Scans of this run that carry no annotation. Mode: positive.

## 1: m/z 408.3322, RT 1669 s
MAJOR (> 10 %): 149.0233, 227.2004, 228.2038. MINOR (≤ 10 %): 57.0707, 59.0499, 71.0863, 89.0603, 95.0860, 103.0757, 199.1692.

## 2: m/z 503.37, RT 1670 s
MAJOR (> 10 %): 125.0000, 133.0860, 169.0260, 501.3394. MINOR (≤ 10 %): 117.0912, 130.1592, 177.1122, 213.0522, 227.2005, 257.0781.

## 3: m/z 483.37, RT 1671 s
MAJOR (> 10 %): 133.0861, 227.2005, 228.2039. MINOR (≤ 10 %): 104.1074, 117.0915, 134.0894, 177.1120, 184.0734, 229.2044, 425.1393.

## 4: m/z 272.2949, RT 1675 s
MAJOR (> 10 %): 57.0707, 58.0660, 62.0608, 71.0863, 81.0705, 85.1018, 90.0555, 95.0861, 244.2634, 272.2944.

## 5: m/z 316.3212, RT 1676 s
MAJOR (> 10 %): 88.0763, 106.0867, 316.3209. MINOR (≤ 10 %): 57.0708, 70.0659, 71.0863, 85.1019, 107.0908, 225.0426, 298.3100.

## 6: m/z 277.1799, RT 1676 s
MAJOR (> 10 %): 57.0708, 149.0234, 161.0961, 176.9845, 221.1172, 235.1692. MINOR (≤ 10 %): 158.9738, 177.0047, 236.1726, 277.1800.

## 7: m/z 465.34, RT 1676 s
MAJOR (> 10 %): 133.0860, 227.2004, 228.2038. MINOR (≤ 10 %): 109.1015, 171.1379, 177.1120, 241.1795, 359.0273, 360.0287, 361.0262.

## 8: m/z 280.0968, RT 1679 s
MAJOR (> 10 %): 57.0707, 118.9429, 136.9532, 149.0233, 160.9895, 179.0001, 236.1725. MINOR (≤ 10 %): 90.9483, 150.0266, 180.0027.

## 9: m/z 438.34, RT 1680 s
MAJOR (> 10 %): 133.0860, 227.2005, 228.2039. MINOR (≤ 10 %): 117.0914, 141.1637, 177.1121, 185.1902, 229.2142, 239.1483, 283.1749.

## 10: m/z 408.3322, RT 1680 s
MAJOR (> 10 %): 149.0233, 227.2004, 228.2038. MINOR (≤ 10 %): 57.0707, 59.0499, 71.0863, 89.0602, 95.0861, 103.0758, 199.1691.

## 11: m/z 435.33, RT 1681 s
MAJOR (> 10 %): 98.9847, 227.2005, 228.2038. MINOR (≤ 10 %): 103.0759, 119.0858, 125.0000, 133.0861, 149.0234, 357.2607.

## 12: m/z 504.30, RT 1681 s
MAJOR (> 10 %): 125.0000, 133.0860, 169.0261, 184.0734. MINOR (≤ 10 %): 117.0913, 177.1119, 213.0526, 227.2008, 257.0783, 502.3438.

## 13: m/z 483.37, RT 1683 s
MAJOR (> 10 %): 133.0860, 227.2004, 228.2037. MINOR (≤ 10 %): 104.1073, 117.0913, 177.1120, 184.0733, 229.2050, 313.2732, 425.1382.

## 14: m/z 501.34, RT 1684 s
MAJOR (> 10 %): 125.0000, 133.0860, 169.0259, 213.0522, 501.3393. MINOR (≤ 10 %): 117.0913, 177.1123, 227.2003, 228.2039, 257.0781.

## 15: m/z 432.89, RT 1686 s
MAJOR (> 10 %): 98.9846, 119.0857, 227.2003. MINOR (≤ 10 %): 103.0758, 133.0860, 135.0804, 208.9530, 210.9501.

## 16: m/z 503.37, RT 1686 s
MAJOR (> 10 %): 125.0000, 133.0860, 169.0260, 501.3394. MINOR (≤ 10 %): 115.0757, 117.0912, 177.1126, 213.0518, 227.2007, 257.0782.

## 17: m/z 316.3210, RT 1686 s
MAJOR (> 10 %): 57.0707, 88.0763, 106.0867, 316.3206. MINOR (≤ 10 %): 70.0659, 71.0863, 85.1018, 107.0904, 225.0427, 298.3105.

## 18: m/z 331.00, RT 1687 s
MAJOR (> 10 %): 98.9846, 223.0635. MINOR (≤ 10 %): 122.0814, 174.9922, 176.9891, 224.0641, 225.0427, 227.2003, 284.2945, 299.0614.

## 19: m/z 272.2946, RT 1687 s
MAJOR (> 10 %): 57.0707, 58.0659, 62.0608, 71.0863, 81.0705, 85.1017, 90.0555, 95.0860, 244.2632, 272.2943.

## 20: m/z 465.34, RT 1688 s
MAJOR (> 10 %): 133.0860, 227.2004, 228.2037. MINOR (≤ 10 %): 171.1377, 177.1119, 360.0290, 361.0261.

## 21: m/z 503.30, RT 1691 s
MAJOR (> 10 %): 125.0000, 133.0859, 169.0259, 177.1121, 501.3380. MINOR (≤ 10 %): 115.0756, 117.0913, 213.0520, 227.1989, 257.0779.

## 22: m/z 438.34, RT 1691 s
MAJOR (> 10 %): 133.0860, 227.2004, 228.2038. MINOR (≤ 10 %): 117.0912, 141.1641, 177.1121, 229.2120, 283.1760, 357.2599.

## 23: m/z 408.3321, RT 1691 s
MAJOR (> 10 %): 149.0234, 227.2005, 228.2039. MINOR (≤ 10 %): 57.0707, 59.0500, 71.0863, 89.0603, 95.0860, 103.0757, 199.1694.

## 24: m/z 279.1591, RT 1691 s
MAJOR (> 10 %): 57.0707, 118.9428, 136.9532, 149.0233, 160.9894, 179.0000. MINOR (≤ 10 %): 150.0266, 176.9846, 180.0024, 235.1691.

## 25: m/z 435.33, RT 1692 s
MAJOR (> 10 %): 98.9847, 227.2004, 228.2037. MINOR (≤ 10 %): 103.0758, 357.2609.

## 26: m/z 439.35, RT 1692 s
MAJOR (> 10 %): 133.0860, 177.1119, 227.2003, 228.2038. MINOR (≤ 10 %): 99.1173, 117.0914, 134.0896, 141.1638, 185.1893, 283.1754.

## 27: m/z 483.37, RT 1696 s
MAJOR (> 10 %): 133.0860, 227.2003, 228.2036. MINOR (≤ 10 %): 104.1072, 117.0913, 141.1639, 177.1120, 184.0733, 313.2728, 425.1372.

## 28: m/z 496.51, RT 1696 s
MAJOR (> 10 %): 184.0734, 227.2005, 228.2039. MINOR (≤ 10 %): 103.0758, 104.1075.

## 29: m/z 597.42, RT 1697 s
MAJOR (> 10 %): 133.0860, 227.2005, 228.2039. MINOR (≤ 10 %): 171.1379, 177.1123.

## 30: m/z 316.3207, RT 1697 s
MAJOR (> 10 %): 88.0763, 106.0867, 316.3209. MINOR (≤ 10 %): 57.0708, 70.0659, 71.0863, 85.1018, 107.0907, 225.0431, 298.3099.

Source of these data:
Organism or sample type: Theonella swinhoei
Mass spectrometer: Q Exactive
Preparation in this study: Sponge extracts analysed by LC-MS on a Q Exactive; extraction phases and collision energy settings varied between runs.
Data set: Theonella swinhoei (white chemotype)
